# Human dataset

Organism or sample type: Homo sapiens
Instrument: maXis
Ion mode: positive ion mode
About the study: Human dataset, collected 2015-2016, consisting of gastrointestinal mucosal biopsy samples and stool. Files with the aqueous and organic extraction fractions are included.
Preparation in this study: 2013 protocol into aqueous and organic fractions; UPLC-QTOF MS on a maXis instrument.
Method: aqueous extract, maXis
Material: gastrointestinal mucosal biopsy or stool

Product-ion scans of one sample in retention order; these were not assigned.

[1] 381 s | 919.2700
133.045 100
177.057 63
124.042 32
102.036 30
146.048 27
155.051 20
221.070 15
168.054 11
175.041 9
199.063 8

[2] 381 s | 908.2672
133.045 100
177.057 60
124.042 39
102.036 35
146.048 28
155.050 19
221.069 13
168.054 13
117.054 10
175.042 8

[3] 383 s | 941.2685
133.044 100
177.055 59
124.041 31
102.035 27
146.047 26
155.049 18
221.067 15
168.053 12
175.040 10
199.061 9

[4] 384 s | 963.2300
133.038 100
177.048 57
124.036 34
146.040 26
102.030 26
155.042 18
221.057 15
175.032 12
168.045 12
131.022 9

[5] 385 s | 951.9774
133.037 100
177.047 62
102.030 31
146.040 31
124.035 30
155.042 19
221.057 18
175.032 12
117.048 10
168.045 9

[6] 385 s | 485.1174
133.037 100
102.030 46
177.046 33
124.036 32
146.038 20
111.032 12
115.032 10
155.042 9
134.040 7
137.011 7

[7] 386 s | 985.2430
133.038 100
177.049 62
124.036 31
102.031 29
146.041 27
155.043 19
221.059 19
175.034 14
168.047 14
131.023 10

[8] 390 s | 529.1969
133.055 100
102.044 70
177.070 54
124.051 47
146.060 23
155.062 16
159.063 11
134.056 10
221.085 10
111.048 10

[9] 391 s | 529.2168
133.059 100
102.048 51
124.056 51
177.077 48
146.064 39
155.068 15
152.029 12
218.054 12
168.075 11
174.041 11

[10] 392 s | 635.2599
133.060 100
177.077 62
102.048 54
124.056 44
146.065 34
155.068 18
144.049 16
221.093 13
168.074 12
166.057 12

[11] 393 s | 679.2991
177.083 100
129.081 100
124.061 77
133.065 75
110.054 67
136.053 57
144.053 47
102.049 46
120.061 43
155.070 35

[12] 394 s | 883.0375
120.064 100
129.085 60
216.068 32
716.345 27
823.897 26
716.846 26
823.398 25
259.070 23
187.046 21
242.117 20

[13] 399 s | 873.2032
129.110 100
136.083 55
159.100 52
110.078 52
120.088 42
185.104 31
183.159 27
130.073 26
213.099 25
167.091 22

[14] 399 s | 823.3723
129.109 100
136.084 79
110.078 68
120.087 50
159.101 48
130.073 29
183.159 20
813.150 18
186.134 16
223.122 16

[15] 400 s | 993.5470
129.109 100
159.100 63
120.089 48
110.077 44
213.100 31
183.159 30
130.073 26
136.084 24
500.264 21
226.168 20

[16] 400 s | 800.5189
110.078 100
129.110 80
120.088 58
185.176 45
159.100 29
136.084 26
209.115 25
654.394 25
213.172 24
169.107 23

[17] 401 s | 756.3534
110.078 100
129.109 81
120.087 59
185.175 40
209.114 35
169.106 26
654.390 25
136.084 25
213.171 22
181.115 18

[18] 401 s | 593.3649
301.169 100
133.093 86
124.087 53
177.123 44
102.073 41
146.101 39
180.111 39
144.086 25
343.185 15
302.173 13

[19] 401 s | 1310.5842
129.108 100
136.083 69
120.087 63
284.140 51
189.132 47
110.078 35
183.160 34
203.113 29
200.114 26
913.203 26

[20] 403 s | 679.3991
133.084 100
110.070 74
129.101 47
177.109 44
120.078 40
124.080 37
102.067 35
136.075 30
146.092 26
144.072 22

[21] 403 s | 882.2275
110.070 100
237.131 82
129.100 82
120.080 79
136.074 72
284.121 52
213.084 45
166.059 43
159.089 39
156.074 39

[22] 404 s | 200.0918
109.044 100
200.092 35
106.057 21
108.036 21
185.068 13
107.064 11
110.047 11
167.061 7
184.060 6
198.076 5

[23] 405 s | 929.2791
129.092 100
136.065 76
110.063 70
120.071 66
159.080 53
213.071 47
237.113 46
133.076 41
130.054 40
177.098 36

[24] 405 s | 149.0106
149.010 100
121.018 50
93.026 17
122.021 9
129.062 7
122.954 6

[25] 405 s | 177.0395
149.010 100
121.019 32
150.014 13
93.026 4
122.022 3
151.018 2

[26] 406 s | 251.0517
149.010 100
225.020 20
139.006 16
129.999 13
150.015 11
196.956 9
208.950 9
194.996 8
167.994 8
178.952 8

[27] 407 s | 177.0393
149.011 100
121.018 56
150.012 23
93.025 8
151.013 8
122.022 5
173.018 2

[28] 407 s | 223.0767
149.011 100
121.018 12
150.013 11

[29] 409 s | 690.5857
110.064 100
129.095 62
120.074 62
133.079 52
136.068 50
237.120 40
209.090 33
159.083 29
177.101 26
156.067 26

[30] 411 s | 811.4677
110.069 100
129.100 99
133.083 85
120.077 74
177.107 58
159.087 53
136.073 44
144.072 40
124.076 34
156.074 34

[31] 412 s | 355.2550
355.256 100
213.159 59
159.113 58
133.098 55
161.129 48
247.162 42
173.129 37
147.115 35
254.197 34
157.099 34

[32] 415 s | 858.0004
110.070 100
209.099 71
129.099 63
120.078 47
212.098 42
538.213 36
669.252 36
654.343 28
283.133 28
169.094 25

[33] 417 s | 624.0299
622.027 100
540.003 11
477.985 5
558.013 4
475.991 3
393.968 3
455.984 2
415.969 2
624.030 2

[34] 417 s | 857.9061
110.070 100
209.102 40
669.261 35
212.102 32
129.101 31
120.080 25
538.224 24
654.352 20
308.170 19
141.100 19

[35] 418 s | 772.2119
110.071 100
209.102 50
129.102 46
120.080 36
669.262 35
136.075 31
212.103 25
538.223 20
157.132 20
192.074 16

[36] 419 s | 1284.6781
136.074 100
120.080 75
129.102 68
284.123 61
649.836 29
240.090 28
656.337 27
110.069 25
173.128 23
132.099 23

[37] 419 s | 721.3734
129.101 100
120.080 84
110.071 78
159.090 61
136.075 45
169.096 36
213.085 34
209.102 31
185.127 26
166.059 24

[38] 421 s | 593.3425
180.105 100
303.175 46
343.170 13
181.108 11
304.177 11
344.176 10
468.256 8
124.077 6
469.259 3

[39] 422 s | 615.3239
313.157 100
202.086 59
325.155 56
615.321 22
102.070 15
314.159 14
180.102 13
490.237 12
124.081 11
133.089 10

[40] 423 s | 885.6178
129.104 100
120.083 97
136.077 60
159.094 54
213.091 29
209.106 27
201.127 26
110.073 24
226.159 21
173.130 20

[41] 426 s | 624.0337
622.029 100
540.005 10
558.015 4
477.989 4
475.991 3
393.969 3
624.033 3
455.986 2

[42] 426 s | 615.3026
313.146 100
202.079 75
325.145 62
314.149 24
615.300 22
146.055 13
326.147 12
203.085 10
315.158 10
133.083 8

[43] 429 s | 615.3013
313.149 100
325.145 73
202.079 60
124.077 45
146.091 38
133.085 32
557.154 27
102.067 27
141.095 23
129.104 22

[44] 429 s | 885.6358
129.100 100
120.079 77
159.088 71
136.073 63
130.063 41
110.069 40
185.089 38
211.139 33
237.129 30
284.116 30

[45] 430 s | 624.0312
622.029 100
540.005 13
477.988 5
558.015 4
393.969 3
475.992 3
455.986 3
624.032 3

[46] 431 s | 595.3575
180.104 100
303.174 18
181.107 10
304.174 5
133.088 5
305.192 4
177.117 3
471.282 2
470.268 2
144.078 2

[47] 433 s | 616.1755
616.177 100
557.163 39
558.164 16
614.179 6
498.149 4
559.167 4
555.166 3
556.168 3
492.270 2
102.067 1

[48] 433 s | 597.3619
180.102 100
181.104 19
133.086 15
303.171 9
287.139 8
146.093 6
175.092 6
220.113 5
306.189 5
305.197 4

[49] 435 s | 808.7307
120.078 100
129.100 84
136.072 70
130.064 48
110.070 47
159.088 32
213.084 31
185.087 24
183.145 23
171.107 23

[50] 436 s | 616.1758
616.176 100
557.163 38
558.165 15
614.179 6
498.150 3
555.167 3
559.168 3
543.145 2
499.149 1
556.170 1

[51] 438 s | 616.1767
616.178 100
557.164 40
558.166 13
614.180 5
559.168 3
498.149 3
555.168 2
499.153 1
556.170 1

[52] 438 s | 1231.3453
615.168 100
616.173 65
1231.344 45
571.177 25
617.174 22
572.181 9
498.150 8
613.169 7
120.079 7
614.177 6

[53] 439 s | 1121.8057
326.165 100
794.391 83
120.078 74
136.073 73
204.130 72
315.123 64
907.472 59
1020.553 52
183.146 50
314.110 46

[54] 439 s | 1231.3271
615.158 100
616.162 64
1231.329 28
571.168 25
617.165 19
572.173 9
498.141 7
1229.330 5
597.146 5
614.167 4

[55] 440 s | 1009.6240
136.073 100
120.079 96
794.390 83
326.165 78
315.123 78
907.472 70
129.100 60
244.088 57
183.146 51
314.112 47

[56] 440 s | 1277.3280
615.159 100
616.161 51
1231.326 43
1232.329 33
617.165 18
571.169 17
1233.332 13
204.129 8
613.163 8
572.172 8

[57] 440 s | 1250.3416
616.164 100
615.158 76
1232.327 39
617.169 39
1231.326 35
571.169 25
1233.324 18
136.074 11
614.173 10
572.169 9

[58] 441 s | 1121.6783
326.160 100
794.380 83
136.071 81
120.077 75
314.106 67
315.119 63
907.458 62
129.098 58
1020.538 53
183.143 52

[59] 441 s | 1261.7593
616.157 100
326.160 91
204.127 85
794.379 81
907.458 71
741.299 63
454.215 56
1020.540 55
314.106 53
1091.574 51

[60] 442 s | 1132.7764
616.157 100
617.157 42
129.097 37
326.160 29
794.380 26
183.143 23
314.104 23
136.072 21
315.119 20
120.078 20

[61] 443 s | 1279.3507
615.164 100
616.167 59
1231.336 48
1232.337 38
617.172 21
571.172 20
1233.346 12
572.175 12
120.079 6
1234.349 6

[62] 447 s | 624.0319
622.029 100
540.005 11
477.987 5
558.015 4
475.993 3
455.986 3
393.969 3
413.976 2
624.033 2
415.970 2

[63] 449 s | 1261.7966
326.171 100
616.176 98
794.402 93
314.115 92
204.133 71
741.323 56
907.483 53
454.227 52
1091.608 51
1020.572 50

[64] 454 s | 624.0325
622.029 100
540.006 13
477.988 6
558.016 4
455.986 3
475.993 3
393.969 3
624.032 2
413.975 2

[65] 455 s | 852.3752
136.075 100
129.102 72
120.080 57
159.091 31
110.072 30
155.083 18
173.129 18
213.084 17
231.098 16
201.122 15

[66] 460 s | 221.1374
149.023 100
121.027 18
100.934 10
150.033 10
133.949 8
136.927 8
150.983 8
155.982 8
118.069 8
141.956 7

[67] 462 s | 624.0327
622.029 100
540.006 13
477.989 5
558.015 4
624.032 3
475.992 3
393.970 3
455.985 3
415.971 2
541.008 2

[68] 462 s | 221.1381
149.024 100
150.025 14
121.029 13
93.033 6
100.960 6
100.930 6
158.978 6
127.886 6
109.902 5
200.976 5

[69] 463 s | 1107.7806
129.101 100
136.074 76
159.092 61
213.085 59
120.080 58
110.070 57
173.126 42
187.069 39
788.418 38
201.122 37

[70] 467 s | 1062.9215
138.054 100
204.087 87
129.101 72
136.075 68
120.080 60
168.063 55
159.091 44
211.143 40
173.093 33
197.045 33

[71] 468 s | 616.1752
616.175 100
557.162 43
558.166 12
614.180 7
499.146 4
555.164 3
559.167 3
498.148 2
497.134 1
560.180 1

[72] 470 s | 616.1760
616.176 100
557.160 45
558.164 20
555.169 5
614.179 5
559.172 5
498.148 5
543.147 3
144.076 2
124.081 2

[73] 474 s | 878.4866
129.102 100
120.080 59
159.092 59
136.075 41
110.072 32
217.081 30
197.129 24
201.122 20
102.055 19
240.134 18

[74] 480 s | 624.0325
622.029 100
540.005 12
477.988 7
558.015 5
393.970 4
455.986 3
475.992 3
624.034 2
413.975 2
331.951 2

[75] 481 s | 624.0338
622.029 100
540.005 12
477.988 6
558.015 4
475.993 3
393.970 3
624.033 2
413.976 2
455.986 2
415.971 2

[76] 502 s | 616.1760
616.175 100
557.161 51
558.168 16
614.187 13
184.076 6
301.001 6
133.084 6
238.999 5
337.268 5
539.291 5

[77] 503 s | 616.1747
616.174 100
557.160 39
558.165 19
184.072 8
221.137 7
614.183 7
226.150 6
301.001 6
146.092 5
432.791 5

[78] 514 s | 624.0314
622.029 100
540.005 13
477.988 6
558.014 4
393.970 3
455.986 3
475.992 3
624.031 3
331.953 2
415.971 2

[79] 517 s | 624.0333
622.029 100
540.005 11
477.988 5
558.014 4
393.969 3
475.992 3
624.032 2
413.975 2

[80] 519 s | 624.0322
622.029 100
540.006 10
477.987 4
558.015 4
475.993 3
393.968 3
624.032 3
413.976 2

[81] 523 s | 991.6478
496.328 100
184.069 26
497.330 23
104.105 12
991.647 11
478.316 5
498.333 4

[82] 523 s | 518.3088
459.236 100
104.104 32
460.239 23
313.265 21
146.978 19
518.307 14
314.267 6
184.068 4
461.242 3
415.211 3

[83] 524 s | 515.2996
459.236 100
104.104 31
313.266 28
146.978 19
460.237 8
478.314 8
485.759 5
162.943 4
240.094 4
184.069 4

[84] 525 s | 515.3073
459.242 100
104.105 33
313.269 25
146.980 17
460.245 9
184.073 8
478.324 7
419.186 4
459.305 4
162.945 3

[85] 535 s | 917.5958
339.287 100
438.297 74
480.306 70
462.297 27
340.289 24
481.311 19
439.302 17
120.078 15
266.285 15
420.284 13

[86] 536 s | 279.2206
167.081 100
178.070 91
136.926 85
195.073 62
177.063 53
95.083 41
104.104 39
184.067 39
210.958 36
165.063 34

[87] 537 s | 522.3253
184.063 100
104.101 21
522.324 20
124.992 8
185.065 6
339.267 5
504.313 4
258.094 3

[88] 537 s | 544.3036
485.233 100
486.237 32
104.101 32
146.972 23
339.268 23
544.301 23
184.061 7
340.272 6
487.237 6
441.206 4

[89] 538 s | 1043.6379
522.322 100
523.326 25
184.062 24
104.101 14
1043.636 11
504.314 7
524.328 5
505.316 3
185.067 3

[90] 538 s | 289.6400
184.061 100
255.987 73
237.978 44
124.993 41
214.926 39
196.917 39
240.083 39
104.100 38
178.909 31
268.993 26

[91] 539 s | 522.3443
184.070 100
104.105 18
522.343 14
124.997 8
185.072 5
339.280 4
504.332 3
258.103 2

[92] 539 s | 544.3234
485.251 100
104.104 37
486.255 25
339.279 21
146.978 20
544.322 20
184.069 19
340.284 5
105.112 4
176.984 4

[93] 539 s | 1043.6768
522.341 100
184.068 27
523.342 22
104.106 22
136.071 17
1043.681 15
544.328 14
504.333 14
120.075 12
249.151 11

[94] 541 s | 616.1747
616.173 100
557.160 59
614.176 35
558.176 26
133.085 21
117.091 18
559.167 18
186.978 18
498.141 18
146.090 17

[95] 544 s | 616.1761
616.175 100
557.162 66
540.007 22
558.170 20
191.966 12
481.256 12
559.175 12
196.086 11
567.301 11
326.139 10

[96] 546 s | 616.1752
616.176 100
557.159 29
558.170 26
133.086 16
298.101 16
614.173 16
499.154 13
298.022 12
184.000 12
260.061 12

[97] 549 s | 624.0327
622.029 100
540.005 14
477.986 5
558.014 4
475.992 4
393.970 3
413.975 3
455.986 3
415.971 2
624.030 2

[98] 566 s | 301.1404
137.008 100
121.013 93
153.006 40
136.932 37
171.013 34
192.957 27
118.996 27
138.006 24
221.096 24
210.968 21

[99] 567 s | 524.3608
184.070 100
104.105 18
524.360 17
185.073 6
124.997 5
341.297 4
506.349 4
258.105 3
166.060 2

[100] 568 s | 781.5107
781.511 100
184.071 15
120.078 7
133.083 7
136.070 7
102.063 7
186.121 7
130.100 6
242.148 5
284.121 5
